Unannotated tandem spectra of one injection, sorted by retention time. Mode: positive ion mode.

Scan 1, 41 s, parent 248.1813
peak_mz, Height
248.1806, 100.0
130.1414, 33.7
131.1381, 31.4
129.1315, 27.8
128.1348, 20.1
126.1280, 20.0
127.1246, 14.7
80.9485, 1.9
130.0630, 1.8
132.0697, 1.5
230.1701, 1.2
134.0763, 1.1
148.0734, 1.0
61.0697, 0.9
60.0726, 0.8
150.0802, 0.8
132.1416, 0.7
60.0663, 0.7

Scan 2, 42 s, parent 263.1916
peak_mz, Height
164.9304, 100.0
263.1920, 62.2
131.1385, 46.9
129.1318, 39.7
130.1417, 28.1
127.1252, 16.2
142.9483, 14.2
245.1816, 13.3
82.9456, 4.8
80.9486, 3.6
230.1701, 3.0
88.0593, 2.9
129.0570, 2.6
83.0224, 2.2
88.0531, 2.1
87.0560, 2.0

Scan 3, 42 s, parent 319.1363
peak_mz, Height
319.1371, 100.0
164.9303, 36.8
82.9456, 31.8
80.9486, 26.5
261.1312, 14.4
135.0030, 6.2
154.9694, 5.7
142.9491, 3.4
144.0627, 2.8
259.1144, 2.8
244.8698, 2.3
203.0521, 2.2
212.9714, 2.1
222.8877, 1.9
210.8688, 1.9
262.1338, 1.7
261.0882, 1.4
136.0481, 1.1

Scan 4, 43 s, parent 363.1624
peak_mz, Height
363.1624, 100.0
80.9486, 60.7
305.1573, 22.7
158.9642, 15.4
90.9773, 12.0
186.0739, 8.8
196.8653, 8.8
59.0612, 7.9
306.0444, 7.5
82.9456, 6.0
64.9783, 4.8
164.9299, 4.3
143.1180, 3.8
98.9194, 3.6
96.9224, 3.0
303.1415, 2.9
228.0848, 2.7
206.8755, 2.5

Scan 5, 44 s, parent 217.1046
peak_mz, Height
217.1049, 100.0
80.9486, 14.1
59.0613, 13.5
90.9772, 2.0

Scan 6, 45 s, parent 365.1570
peak_mz, Height
365.1578, 100.0
80.9486, 92.8
82.9457, 15.1
181.0950, 10.5
180.9910, 9.7
306.0441, 8.2
96.9225, 7.3
206.8757, 7.2
186.0742, 6.4
198.8628, 4.8
196.8655, 3.6
59.0612, 3.6
112.8963, 3.4
164.9300, 3.2
98.9197, 2.9
180.9044, 2.4
138.9066, 2.4
347.1680, 2.3

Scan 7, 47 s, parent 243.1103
peak_mz, Height
203.0084, 100.0
243.1104, 95.0
80.9495, 19.9
59.0621, 17.3
186.0743, 8.7
187.1236, 7.4
113.0967, 5.6
176.0659, 3.2
228.0868, 2.9
145.0977, 2.8
185.1287, 2.6
87.0568, 2.4

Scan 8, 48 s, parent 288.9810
peak_mz, Height
147.0531, 100.0
80.9486, 15.7
288.9811, 14.6
162.0765, 13.1
148.0574, 3.5
206.8759, 2.2

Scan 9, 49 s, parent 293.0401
peak_mz, Height
293.0410, 100.0
82.9456, 42.4
80.9486, 22.8
210.8699, 9.8
235.1307, 7.3
138.0913, 4.9
96.9224, 4.4
160.0606, 4.0
164.9296, 2.9
132.0658, 2.9
98.9194, 2.8
140.1071, 2.7
233.1262, 1.8
275.1620, 0.9
92.0842, 0.9

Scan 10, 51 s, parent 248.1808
peak_mz, Height
248.1810, 100.0
80.9486, 67.1
131.1384, 28.4
129.1317, 25.5
130.1416, 25.3
127.1249, 14.5
126.1281, 13.4
128.1350, 13.1
206.8759, 2.4
134.0967, 2.3
147.0246, 1.7
130.0633, 1.6
124.0873, 1.4

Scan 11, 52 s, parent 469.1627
peak_mz, Height
409.1626, 100.0
410.1652, 15.6
59.0613, 14.9
83.0611, 2.3

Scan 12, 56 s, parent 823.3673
peak_mz, Height
437.1940, 100.0
409.1624, 18.8
438.1985, 11.7

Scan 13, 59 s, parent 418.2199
peak_mz, Height
119.0859, 100.0
120.0892, 68.1
121.0925, 18.3
91.0548, 3.9
135.0806, 3.5
107.0860, 2.8
136.0840, 2.3

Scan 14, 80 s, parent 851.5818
peak_mz, Height
59.0613, 100.0
851.5858, 13.2
102.1283, 10.5

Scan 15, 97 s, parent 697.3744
peak_mz, Height
59.0613, 100.0
697.3704, 14.4

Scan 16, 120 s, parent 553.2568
peak_mz, Height
553.2577, 100.0
88.1128, 46.1
419.1836, 5.8
89.1160, 2.0
59.0612, 1.5
468.0226, 1.3

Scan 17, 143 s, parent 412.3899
peak_mz, Height
59.0613, 100.0

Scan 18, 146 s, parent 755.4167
peak_mz, Height
59.0613, 100.0
88.1127, 21.2
755.4155, 13.0

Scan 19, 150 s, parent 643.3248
peak_mz, Height
299.1395, 100.0
59.0613, 28.9
300.1424, 11.7
92.0844, 4.2
271.1451, 3.1
219.1736, 2.8
565.9233, 2.3
89.0606, 2.2
498.7131, 2.0

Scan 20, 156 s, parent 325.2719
peak_mz, Height
325.2719, 100.0
149.0237, 24.8
150.0273, 3.5
206.1777, 3.1
125.9007, 2.7

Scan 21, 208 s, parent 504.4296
peak_mz, Height
59.0613, 100.0
428.3656, 79.2
165.0913, 40.8
164.0836, 23.8
429.3685, 13.3
446.3740, 8.9
92.0846, 3.3
447.3765, 2.5
280.7079, 2.5
337.8645, 2.4
69.0712, 2.4

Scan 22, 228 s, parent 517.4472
peak_mz, Height
517.4472, 100.0
251.1982, 45.1
405.3199, 30.0
363.3229, 20.6
140.1075, 17.5
209.1513, 8.4
277.2135, 3.9
333.2780, 3.7
59.0612, 3.6
406.3236, 3.3
329.7557, 2.2
403.9272, 2.2
136.8280, 2.2
109.0781, 2.1

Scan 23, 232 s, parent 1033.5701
peak_mz, Height
643.2935, 100.0
413.2672, 79.4
644.2985, 17.9
414.2710, 6.8
301.1409, 3.4

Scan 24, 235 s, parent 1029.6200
peak_mz, Height
621.3112, 100.0
223.0522, 56.2
622.3145, 55.8
509.1844, 45.4
279.1141, 27.5
453.1242, 16.0
510.1914, 15.3
565.2504, 14.0
241.0630, 12.4
149.0236, 12.0
224.0548, 11.3
271.2064, 11.1
335.1780, 10.9
454.1251, 6.3
215.1435, 6.1
92.0837, 5.4
397.0611, 4.4
566.2525, 4.1

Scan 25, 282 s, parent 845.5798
peak_mz, Height
219.1748, 100.0
217.1594, 19.4
564.3452, 11.7
260.1650, 10.5
346.1765, 10.2
220.1777, 8.7
184.0736, 2.9
163.1120, 2.4
203.1426, 2.2
140.9949, 2.0

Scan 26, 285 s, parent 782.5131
peak_mz, Height
219.1746, 100.0
260.1651, 36.1
102.1283, 23.8
92.0903, 14.7
346.1774, 10.9
203.1439, 8.5
376.8756, 8.4
217.1591, 7.9
611.6597, 7.5
315.8876, 6.3
370.7723, 6.1
360.6783, 6.0
59.9876, 5.1

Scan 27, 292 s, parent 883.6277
peak_mz, Height
413.2670, 100.0
493.3504, 92.1
494.3551, 10.4
327.2517, 9.7
414.2726, 9.3
464.6846, 8.7
742.5443, 7.6
127.1118, 6.7
74.0699, 6.6
66.9008, 5.3
94.9582, 5.1

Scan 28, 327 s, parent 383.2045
peak_mz, Height
383.2047, 100.0
103.0762, 11.8
59.0612, 8.5
206.2330, 6.6
276.1953, 5.9
90.9134, 5.2
67.8818, 5.0
72.0584, 4.6

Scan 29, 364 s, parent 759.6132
peak_mz, Height
184.0736, 100.0
86.0971, 16.9
701.5585, 10.0
125.0002, 7.5
185.0768, 2.1

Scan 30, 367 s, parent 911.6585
peak_mz, Height
413.2670, 100.0
521.3821, 82.5
414.2667, 13.1
522.3827, 7.3
301.1407, 6.7
377.2651, 6.1
127.1115, 4.6
355.2841, 4.6
232.7783, 4.3
350.4081, 4.2
147.1031, 4.0
128.1276, 3.9
78.0470, 3.7
175.2098, 3.6
170.0274, 3.4

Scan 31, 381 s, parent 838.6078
peak_mz, Height
184.0737, 100.0
780.5561, 14.9
86.0972, 13.0
125.0003, 4.4
382.3213, 2.8
110.1191, 2.4
266.8212, 2.3
321.6776, 2.3

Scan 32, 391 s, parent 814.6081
peak_mz, Height
184.0737, 100.0
86.0972, 18.1
756.5548, 14.1
125.0002, 9.0
60.0816, 2.9
757.5592, 2.4

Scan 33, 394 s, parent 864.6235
peak_mz, Height
184.0738, 100.0
86.0972, 17.4
806.5689, 13.5
125.0004, 8.9
807.5651, 4.0
60.0817, 2.9
185.0777, 2.6

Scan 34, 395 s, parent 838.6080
peak_mz, Height
184.0737, 100.0
86.0971, 17.5
780.5568, 13.5
125.0001, 10.8
60.0817, 3.6
781.5584, 3.4

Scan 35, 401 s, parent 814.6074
peak_mz, Height
184.0737, 100.0
86.0971, 18.4
756.5518, 15.7
125.0002, 10.8
60.0816, 4.5
757.5576, 4.3

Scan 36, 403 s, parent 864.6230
peak_mz, Height
184.0740, 100.0
86.0971, 20.9
806.5696, 20.6
412.9932, 6.0
273.8204, 5.8
250.1492, 5.2
270.0159, 5.0

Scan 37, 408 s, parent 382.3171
peak_mz, Height
102.1286, 100.0
103.1316, 88.7
59.0613, 88.0
103.0761, 83.0
301.1394, 58.8
139.1768, 50.4

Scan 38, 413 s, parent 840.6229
peak_mz, Height
184.0736, 100.0
86.0971, 15.8
782.5704, 13.4
125.0001, 9.0
783.5750, 3.5
60.0816, 3.1
185.0771, 2.7

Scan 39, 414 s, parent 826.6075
peak_mz, Height
184.0736, 100.0
768.5487, 16.5
86.0970, 15.5
125.0004, 9.1
60.0816, 2.3
721.7243, 2.2

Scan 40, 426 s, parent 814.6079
peak_mz, Height
184.0738, 100.0
86.0972, 16.9
756.5549, 13.4
125.0001, 8.4

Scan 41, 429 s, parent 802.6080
peak_mz, Height
184.0737, 100.0
86.0971, 18.9
744.5543, 15.1
125.0002, 7.7
185.0767, 3.4
413.2665, 3.1

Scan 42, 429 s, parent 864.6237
peak_mz, Height
184.0737, 100.0
86.0972, 18.7
806.5701, 15.5
125.0001, 10.0
807.5732, 4.0
60.0817, 3.9

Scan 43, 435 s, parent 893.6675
peak_mz, Height
184.0737, 100.0
86.0971, 16.8
806.5717, 13.5
125.0000, 9.2
807.5692, 4.6
185.0763, 4.4

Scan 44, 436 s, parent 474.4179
peak_mz, Height
59.0613, 100.0
416.3661, 22.3
151.0758, 15.0
191.1069, 6.0
150.0677, 5.6
417.3692, 5.6

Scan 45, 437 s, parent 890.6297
peak_mz, Height
184.0737, 100.0
86.0971, 21.1
832.5870, 17.9
125.0002, 11.3
833.5947, 4.6

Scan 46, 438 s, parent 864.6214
peak_mz, Height
184.0737, 100.0
86.0971, 18.8
806.5701, 15.8
125.0002, 10.1
807.5759, 4.9
60.0817, 3.5

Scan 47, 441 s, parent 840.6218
peak_mz, Height
184.0737, 100.0
86.0971, 16.9
782.5712, 14.7
125.0002, 8.3
783.5739, 3.4
60.0817, 2.9
185.0776, 2.5

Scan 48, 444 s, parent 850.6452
peak_mz, Height
184.0736, 100.0
86.0970, 20.4
792.5923, 16.1
124.9998, 10.3
60.0815, 4.6
793.6006, 2.1
185.0777, 2.0

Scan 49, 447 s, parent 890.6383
peak_mz, Height
184.0737, 100.0
832.5859, 17.9
86.0971, 17.3
125.0002, 9.2
833.5875, 5.1
185.0771, 2.2

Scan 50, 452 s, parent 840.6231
peak_mz, Height
184.0738, 100.0
86.0971, 18.3
782.5688, 12.5
125.0002, 9.2
783.5745, 3.6
60.0816, 3.3
185.0776, 2.0

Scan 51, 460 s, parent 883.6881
peak_mz, Height
184.0737, 100.0
782.5687, 17.1
86.0971, 17.0
125.0002, 9.9
783.5706, 3.8

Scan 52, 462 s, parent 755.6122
peak_mz, Height
184.0737, 100.0
86.0971, 17.2
125.0001, 11.1
60.0817, 3.5

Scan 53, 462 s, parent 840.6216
peak_mz, Height
184.0736, 100.0
86.0971, 17.4
782.5701, 12.5
125.0002, 8.9
783.5728, 3.8
60.0816, 3.2

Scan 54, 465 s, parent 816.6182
peak_mz, Height
184.0737, 100.0
86.0971, 18.0
758.5701, 16.4
125.0003, 9.4
60.0817, 3.7
759.5740, 2.9
185.0768, 2.7

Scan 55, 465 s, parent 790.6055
peak_mz, Height
184.0737, 100.0
86.0971, 14.9
732.5555, 13.7
125.0003, 7.8
649.5175, 5.6
733.5563, 3.6
60.0817, 3.6

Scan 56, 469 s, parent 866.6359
peak_mz, Height
184.0736, 100.0
86.0971, 17.2
808.5865, 14.6
125.0002, 10.0
809.5884, 4.0
60.0817, 3.2

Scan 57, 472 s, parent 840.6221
peak_mz, Height
184.0738, 100.0
86.0972, 17.0
782.5699, 15.8
125.0003, 10.1
783.5782, 2.1
185.0775, 2.1

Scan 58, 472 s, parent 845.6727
peak_mz, Height
184.0736, 100.0
86.0971, 16.4
758.5710, 15.4
125.0001, 8.2
759.5762, 3.7
60.0817, 2.8

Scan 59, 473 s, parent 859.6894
peak_mz, Height
184.0736, 100.0
86.0971, 16.9
758.5693, 13.2
125.0000, 9.0
759.5722, 3.4
60.0817, 3.1
185.0765, 2.5

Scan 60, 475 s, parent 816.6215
peak_mz, Height
184.0737, 100.0
86.0971, 16.4
758.5704, 14.4
125.0002, 7.9
759.5733, 3.4
60.0816, 3.0

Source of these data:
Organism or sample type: Homo sapiens
Study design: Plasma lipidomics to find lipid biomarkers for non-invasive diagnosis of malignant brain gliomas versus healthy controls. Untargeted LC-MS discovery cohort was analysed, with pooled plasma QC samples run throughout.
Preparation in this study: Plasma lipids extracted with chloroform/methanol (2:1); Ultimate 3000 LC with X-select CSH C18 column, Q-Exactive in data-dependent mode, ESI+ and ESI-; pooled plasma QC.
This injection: material: plasma; method: positive mode (ESI+); extract: chloroform/methanol (2:1)
Project: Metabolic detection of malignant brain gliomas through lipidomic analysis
